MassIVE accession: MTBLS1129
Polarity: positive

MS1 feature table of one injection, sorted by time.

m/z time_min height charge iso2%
136.062 1.93 2.2e4 - -
287.079 1.93 2.1e4 - -
315.054 1.93 1.9e4 2 -
438.090 1.93 1.5e4 - -
306.552 1.93 1.5e4 - -
428.085 1.93 1.3e4 2 -
459.066 1.93 1.2e4 1 -
330.059 1.93 8.7e3 - -
592.611 1.93 8.2e3 - -
348.068 1.93 7.4e3 - -
323.049 1.93 7.4e3 - -
595.124 1.93 7.1e3 - -
362.006 1.93 6.8e3 - -
135.029 1.93 5.3e3 - -
327.050 1.93 4.8e3 - -
367.150 1.93 2.3e4 1 -
298.115 1.93 1.9e4 - -
600.610 1.93 6.9e3 2 -
466.031 1.93 6.4e3 - -
611.583 1.93 6.1e3 - -
247.975 1.93 4.6e3 - -
372.085 1.94 1.6e4 - -
515.295 1.94 1.2e4 - -
596.776 1.94 1.0e4 1 -
398.518 1.94 8.3e3 3 -
410.833 1.94 5.4e3 - -
398.190 1.94 1.2e4 - -
304.161 1.94 4.5e3 - -
459.599 1.95 2.2e4 2 -
478.573 1.95 1.2e4 2 -
467.057 1.95 9.6e3 1 -
319.385 1.95 6.9e3 - -
216.194 1.95 5.3e3 - -
581.099 1.95 5.2e3 2 -
616.125 1.95 5.0e3 2 -
381.722 1.95 5.0e3 2 -
423.737 1.95 4.7e3 3 -
471.605 1.96 7.5e3 2 -
392.713 1.96 6.9e3 - -
386.688 1.96 6.4e3 - -
593.107 1.96 5.1e3 2 -
364.706 1.96 5.0e3 - -
451.602 1.96 1.7e4 - -
314.056 1.96 1.1e4 - -
240.102 1.96 9.2e3 - -
227.103 1.97 2.3e4 1 -
250.093 1.97 1.7e4 - -
447.547 1.97 7.2e3 - -
856.141 1.97 6.6e3 - -
612.076 1.97 6.4e3 - -
463.604 1.97 6.2e3 2 -
364.147 1.97 4.8e3 - -
190.560 1.97 4.7e3 - -
306.543 1.97 2.3e4 2 -
299.084 1.97 1.1e4 2 -
315.548 1.97 8.5e3 - -
479.066 1.97 4.9e3 2 -
305.086 1.98 2.6e4 1 -
310.128 1.98 1.8e4 1 -
425.170 1.98 7.2e3 - -
328.139 1.98 7.0e3 - -
471.071 1.98 5.6e3 - -
265.080 1.98 1.2e4 - -
452.095 1.98 8.1e3 2 -
590.124 1.98 7.8e3 - -
460.090 1.98 6.5e3 2 -
377.143 1.98 6.2e3 - -
140.016 1.99 7.2e3 - -
208.042 1.99 5.8e3 - -
421.867 1.99 4.8e3 - -
271.073 1.99 3.0e4 1 -
322.654 2.00 7.6e3 - -
250.038 2.00 7.7e3 - -
203.033 2.00 4.8e3 - -
588.343 2.00 4.8e3 - -
376.172 2.00 4.6e3 - -
351.164 2.01 8.9e3 - -
364.877 2.01 1.6e4 3 -
458.238 2.01 7.7e3 3 -
241.980 2.02 3.7e4 - -
88.951 2.02 2.3e4 - -
198.940 2.02 1.9e4 - -
273.955 2.02 1.3e4 - -
318.879 2.02 1.3e4 - -
77.038 2.02 1.1e4 - -
231.910 2.02 1.0e4 - -
259.991 2.02 7.8e3 - -
100.111 2.02 7.5e3 - -
91.053 2.02 6.6e3 - -
185.023 2.02 7.1e3 - -
368.144 2.03 1.8e4 1 -
236.070 2.03 7.2e3 - -
272.933 2.03 5.0e3 - -
386.684 2.03 4.9e3 - -
113.963 2.04 2.4e4 - -
427.223 2.04 2.0e4 - -
255.944 2.04 1.1e4 - -
245.128 2.04 9.5e3 - -
348.104 2.04 9.5e3 - -
561.253 2.04 4.7e3 - -
